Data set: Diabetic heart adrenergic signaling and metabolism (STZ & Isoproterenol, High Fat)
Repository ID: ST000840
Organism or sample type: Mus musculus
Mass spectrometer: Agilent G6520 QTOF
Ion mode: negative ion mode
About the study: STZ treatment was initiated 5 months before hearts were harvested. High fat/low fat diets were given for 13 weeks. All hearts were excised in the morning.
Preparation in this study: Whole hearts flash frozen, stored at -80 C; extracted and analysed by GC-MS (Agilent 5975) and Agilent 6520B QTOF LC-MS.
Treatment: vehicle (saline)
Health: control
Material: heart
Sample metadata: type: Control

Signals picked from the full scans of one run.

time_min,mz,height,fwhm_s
4.07,283.252,1.5e6,17
4.08,297.266,3.7e4,16
4.08,375.207,8.8e3,17
4.08,89.019,5.6e3,41
4.08,784.465,5.0e3,21
4.10,279.221,1.1e7,17
4.10,215.022,5.4e4,68
4.10,1108.759,4.1e4,16
4.10,459.279,3.1e4,14
4.10,179.047,2.5e4,26
4.10,315.198,7.4e3,8
4.10,772.496,7.1e3,19
4.10,793.514,6.4e3,51
4.10,361.220,5.0e3,15
4.12,766.513,3.8e4,20
4.12,217.021,2.0e4,69
4.12,581.434,8.8e3,13
4.13,269.237,9.3e4,15
4.13,267.221,8.2e4,14
4.13,311.280,5.0e4,24
4.13,774.518,2.7e4,20
4.15,1084.761,1.7e4,12
4.15,771.491,1.5e4,20
4.15,351.312,7.2e3,19
4.17,277.206,7.3e5,12
4.17,557.434,4.6e3,9
4.18,255.222,4.9e6,10
4.18,275.190,1.6e4,11
4.18,769.478,1.6e4,22
4.18,351.207,9.8e3,10
4.18,435.279,5.4e3,10
4.18,1060.762,4.6e3,10
4.20,265.206,1.2e4,10
4.20,1176.200,1.1e4,10
4.22,253.207,9.8e5,10
4.23,172.982,3.5e4,8
4.23,321.031,1.5e4,8
4.23,181.062,8.3e3,71
4.23,113.018,6.8e3,69
4.25,343.214,2.5e4,17
4.27,251.190,1.7e5,10
4.27,241.206,1.2e5,10
4.27,295.216,3.1e4,12
4.27,325.297,1.1e4,21
4.28,239.190,1.3e4,11
4.28,345.228,6.3e3,20
4.30,249.175,2.2e4,12
4.30,296.123,1.3e4,26
4.32,247.159,4.4e3,11
4.33,555.254,1.2e4,17
4.37,227.191,2.4e5,12
4.38,319.215,2.8e4,14
4.40,225.175,8.1e4,14
4.40,365.328,3.1e4,22
4.40,269.204,1.2e4,13
4.40,511.285,9.9e3,19
4.40,321.229,4.6e3,17
4.42,116.065,5.1e5,35
4.42,509.270,2.6e4,19
4.42,237.175,1.8e4,14
4.42,293.200,1.3e4,19
4.42,405.141,1.1e4,49
4.43,367.091,1.8e4,69
4.43,793.485,5.1e3,22
4.45,188.977,7.6e3,9
4.45,317.199,7.6e3,16
4.50,267.186,2.0e4,12
4.50,310.113,1.4e4,16
4.50,508.258,7.3e3,20
4.50,309.196,5.1e3,23
4.52,223.160,4.5e4,15
4.53,339.313,2.0e4,26
4.53,213.176,1.0e4,15
4.57,507.255,2.6e4,19
4.58,340.316,5.4e3,26
4.60,299.244,6.3e3,17
4.60,152.036,5.7e3,100
4.63,483.256,2.9e4,20
4.63,816.507,5.2e3,66
4.66,243.185,9.4e3,15
4.70,297.231,2.1e4,21
4.71,199.161,2.8e4,16
4.73,295.216,2.7e4,20
4.73,241.171,1.6e4,17
4.80,135.024,1.6e5,27
4.80,197.145,1.1e4,19
4.80,165.066,4.8e3,28
4.81,188.012,1.0e4,76
4.83,239.154,2.3e4,16
4.85,203.073,1.4e4,21
4.86,164.063,4.4e4,27
4.98,353.328,5.1e3,38
5.00,293.165,1.5e4,18
5.05,125.011,1.1e4,39
5.05,282.072,7.5e3,35
5.10,130.055,5.0e4,72
5.10,215.155,8.1e3,21
5.11,745.478,4.7e4,33
5.11,148.036,8.3e3,38
5.11,284.104,4.6e3,67
5.13,299.075,5.5e3,65
5.15,978.948,8.1e3,11
5.15,364.217,6.7e3,58
5.15,311.210,5.9e3,27
5.16,472.161,8.8e3,52
5.18,771.492,5.7e3,42
5.20,88.035,5.4e4,71
5.20,283.101,3.7e4,64
5.20,112.045,9.4e3,70
5.23,841.513,2.1e4,95
5.23,213.139,1.2e4,17
5.25,171.130,1.0e4,19
5.25,747.484,5.7e3,35
5.34,935.595,4.3e4,51
5.36,840.510,4.0e4,95
5.41,842.515,2.0e4,134
5.43,211.992,5.2e3,11
5.48,114.049,1.0e4,47
5.51,303.037,2.0e4,40
5.53,420.109,1.4e4,34
5.56,1072.601,1.3e4,39
5.56,315.240,6.3e3,24
5.58,267.062,4.4e5,39
5.61,291.155,1.0e4,37
5.61,535.135,8.4e3,29
5.61,305.036,7.4e3,44
5.66,157.115,4.3e4,21
5.68,1073.605,9.2e3,37
5.68,557.116,6.2e3,34
5.69,864.548,7.3e4,59
5.74,325.018,1.2e4,45
5.78,867.535,1.5e4,61
5.78,836.516,5.2e3,60
5.83,464.138,5.2e3,32
5.84,866.536,3.4e4,62
5.84,428.162,1.7e4,35
5.84,221.071,7.7e3,21
5.88,179.047,2.0e4,70
5.89,775.520,1.0e4,202
5.89,367.343,7.3e3,51
5.93,187.124,8.0e3,23
5.93,890.561,5.6e3,55
5.99,868.537,6.8e3,92
6.01,220.108,5.8e3,56
6.09,146.074,2.0e4,60
6.09,196.065,5.4e3,61
6.11,59.010,5.5e3,64
6.17,787.484,1.9e4,48
6.22,843.518,9.0e3,138
6.24,143.100,6.4e3,20
6.29,786.481,3.7e4,48
6.36,881.491,4.5e3,46
6.39,848.553,7.7e3,56
6.46,824.510,5.3e3,52
6.47,379.074,6.7e3,119
6.49,377.071,1.4e4,123
6.69,850.548,5.8e3,82
6.72,747.492,9.1e4,53
6.77,748.495,4.1e4,53
6.87,792.508,1.5e4,93
6.90,816.537,2.1e4,88
6.94,844.535,5.8e3,125
6.99,794.506,6.4e3,88
7.00,793.512,7.7e3,92
7.05,819.528,8.0e3,92
7.05,643.265,6.1e3,37
7.10,818.526,1.7e4,95
7.12,180.057,2.9e4,48
7.14,209.997,1.7e4,19
7.19,621.277,1.1e4,30
7.22,884.508,5.4e3,71
7.25,619.267,7.8e4,26
7.32,599.298,4.3e4,22
7.33,857.490,8.7e3,61
7.35,773.507,1.4e4,84
7.35,883.504,1.0e4,74
7.42,858.495,4.7e3,61
7.43,149.978,6.5e3,14
7.45,182.003,4.1e4,16
7.52,595.268,1.7e4,24
7.62,175.034,9.3e3,220
7.62,770.487,5.3e3,91
7.65,512.250,4.5e3,16
7.67,536.485,1.1e4,48
7.72,571.269,4.8e3,17
7.83,572.461,2.6e4,49
7.85,742.514,8.1e3,74
7.85,537.489,4.4e3,48
7.88,859.505,8.0e3,56
7.93,574.460,1.0e4,49
7.95,573.465,9.8e3,48
7.95,833.492,7.8e3,51
8.00,131.064,6.3e3,14
8.06,514.266,8.9e3,16
8.13,182.040,5.4e3,27
8.15,181.957,8.2e3,18
8.16,242.165,1.5e4,14
8.25,881.541,4.8e3,28
8.35,237.080,5.6e3,42
8.38,286.966,5.4e3,29
8.68,117.049,5.9e3,12
8.69,106.975,5.8e3,39
8.71,999.078,1.6e4,30
8.73,500.035,1.9e4,37
8.73,626.042,1.3e4,33
8.73,1186.597,6.7e3,24
8.73,1188.595,4.9e3,24
8.73,1125.590,4.6e3,24
8.74,749.056,9.8e4,33
8.74,874.067,9.5e4,30
8.74,501.030,2.7e4,37
8.74,1124.090,1.6e4,27
8.74,1044.984,1.2e4,34
8.74,1062.585,5.4e3,26
8.76,249.011,1.5e5,37
8.76,79.953,6.8e3,37
8.76,1124.592,4.9e3,25
8.78,124.000,3.2e6,38
8.78,499.034,1.4e5,37
8.78,624.044,4.6e4,34
8.78,1188.095,5.3e3,25
8.79,1061.584,5.0e3,25
8.81,374.022,1.8e4,38
8.86,1146.071,7.6e3,39
8.89,896.048,2.6e4,42
8.89,1023.057,6.0e3,40
8.94,771.037,4.3e4,44
8.94,1021.060,1.2e4,39
8.96,898.045,1.1e4,42
8.98,646.026,1.4e4,43
8.99,522.016,9.2e3,49
8.99,1043.041,7.4e3,16
9.01,523.012,1.2e4,49
9.01,118.044,6.4e3,40
9.01,190.044,6.1e3,12
9.03,918.029,1.2e4,15
9.03,1168.051,4.6e3,16
9.04,521.015,6.0e4,48
9.04,957.570,1.1e4,51
9.04,396.003,9.3e3,50
9.06,793.018,2.3e4,14
9.06,668.006,6.2e3,14
9.06,1065.022,4.9e3,11
9.08,270.992,1.8e5,23
9.08,166.009,3.0e4,11
9.09,542.996,3.6e4,14
9.09,910.523,7.9e3,42
9.09,940.009,6.4e3,12
9.11,814.999,1.3e4,11
9.13,417.984,3.7e4,15
9.13,836.980,8.1e3,9
9.13,689.989,4.7e3,12
9.14,564.977,2.8e4,11
9.14,909.520,1.4e4,37
9.16,711.968,1.2e4,9
9.16,858.962,6.6e3,8
9.17,419.982,6.2e3,16
9.19,196.020,6.2e3,12
9.21,439.038,1.8e4,15
9.21,586.031,6.5e3,12
9.21,475.942,5.6e3,12
9.21,328.950,4.7e3,15
9.22,292.046,6.6e4,21
9.22,607.084,4.7e3,15
9.24,178.009,2.5e4,13
9.24,181.957,1.4e4,26
9.24,314.027,9.0e3,25
9.24,151.994,8.7e3,13
9.24,496.995,6.4e3,15
9.27,174.079,1.1e4,22
9.29,131.075,1.7e4,25
9.31,127.044,5.3e4,27
9.31,460.092,1.3e4,18
9.31,350.003,1.1e4,19
9.31,518.049,6.7e3,17
9.32,145.054,4.6e5,26
9.34,128.030,1.9e4,28
9.36,313.100,7.5e4,17
9.36,371.056,1.2e4,17
9.36,481.146,9.8e3,15
9.36,109.034,7.3e3,23
9.36,169.010,5.0e3,12
9.37,203.010,3.5e4,21
9.37,335.081,1.6e4,19
9.37,249.034,5.2e3,19
9.39,227.054,1.2e4,26
9.41,539.104,5.1e3,15
9.42,167.035,7.1e4,27
9.42,205.007,1.3e4,21
9.42,357.062,8.3e3,19
9.46,393.038,5.1e3,18
9.49,124.988,1.6e4,13
9.49,207.030,1.0e4,19
9.51,224.992,8.5e3,24
9.52,568.248,1.9e4,17
9.57,590.229,4.6e3,17
9.67,524.280,5.8e3,19
9.74,246.886,5.8e3,26
9.74,228.921,5.1e3,22
9.77,141.009,1.6e4,56
9.77,122.960,8.9e3,31
9.77,59.010,6.0e3,49
9.82,188.930,1.2e4,26
9.90,104.029,7.2e3,24
10.07,325.094,8.8e3,31
10.10,131.039,1.2e4,26
10.19,154.054,3.6e4,33
10.22,235.028,5.0e3,17
10.30,885.520,8.9e4,34
10.34,94.919,5.2e3,31
10.35,869.537,8.2e3,32
10.39,92.922,7.3e3,34
10.39,943.477,4.6e3,35
10.42,266.792,5.6e3,20
10.44,868.534,1.5e4,31
10.44,270.786,6.0e3,19
10.45,145.044,7.8e4,10
10.45,887.526,1.4e4,35
10.45,300.027,1.1e4,9
10.45,268.789,9.0e3,20
10.45,870.534,7.1e3,31
10.45,127.034,4.6e3,11
10.47,254.023,6.0e3,6
10.50,983.536,9.5e3,6
10.50,270.964,5.9e3,6
10.60,192.998,4.9e3,15
10.63,111.000,7.9e3,13
10.63,148.977,5.3e3,14
10.63,246.887,4.7e3,35
10.65,171.018,7.1e3,14
10.67,115.014,8.1e4,15
10.67,221.001,1.1e4,15
10.67,223.009,5.6e3,11
10.67,146.975,5.6e3,13
10.68,187.033,1.1e6,15
10.68,186.036,2.7e5,15
10.68,1009.995,3.1e4,12
10.68,201.029,2.9e4,7
10.68,114.018,2.0e4,15
10.68,108.984,6.6e3,14
10.68,89.019,6.3e3,13
10.70,922.587,6.3e3,13
10.75,181.041,4.7e3,11
10.75,383.100,4.6e3,18
10.83,189.031,1.3e4,7
10.85,188.930,7.0e3,46
10.85,122.961,6.7e3,56
10.87,965.970,5.9e3,11
10.97,146.074,1.5e4,10
10.97,438.154,6.7e3,12
10.97,276.051,5.7e3,9
10.98,218.093,2.4e5,10
10.98,322.064,1.7e4,12
10.98,445.184,8.0e3,8
11.00,452.161,5.5e3,12
11.00,254.069,5.3e3,10
11.00,88.035,4.4e3,10
11.10,309.100,1.9e4,10
11.16,128.028,8.0e4,10
11.16,150.009,7.5e3,10
11.35,892.578,1.1e4,234
11.46,131.075,6.0e3,26
11.46,103.034,5.6e3,10
11.48,173.095,1.7e4,26
11.50,217.073,1.6e4,12
11.56,147.058,5.0e3,11
11.58,788.497,7.2e3,216
11.66,762.482,1.5e4,242
11.81,151.018,2.0e5,14
11.81,108.014,1.0e4,15
11.81,172.999,5.4e3,12
11.86,225.089,8.4e3,16
12.18,279.040,9.1e3,7
12.19,135.022,6.7e4,10
12.38,245.032,1.2e4,9
12.51,286.048,1.9e4,9
12.51,166.009,5.3e3,10
12.51,179.047,4.5e3,10
12.54,145.090,1.4e4,28
12.54,195.041,4.6e3,11
12.71,59.010,7.9e3,112
12.81,220.876,8.8e3,99
12.89,236.850,1.0e4,85
13.01,154.911,4.8e3,70
13.27,324.080,6.3e3,11
13.75,167.012,1.2e4,10
13.80,154.908,4.5e3,24
13.92,169.977,3.1e4,9
13.92,154.004,1.4e4,9
13.92,378.923,5.9e3,5
13.92,362.948,5.5e3,8
13.93,132.023,2.3e5,9
13.93,303.011,2.4e4,7
13.93,114.997,1.5e4,9
13.93,287.037,1.2e4,8
13.93,114.013,7.0e3,10
13.93,340.967,5.8e3,7
13.97,339.007,7.9e3,8
13.97,392.939,7.1e3,6
13.97,376.962,6.9e3,9
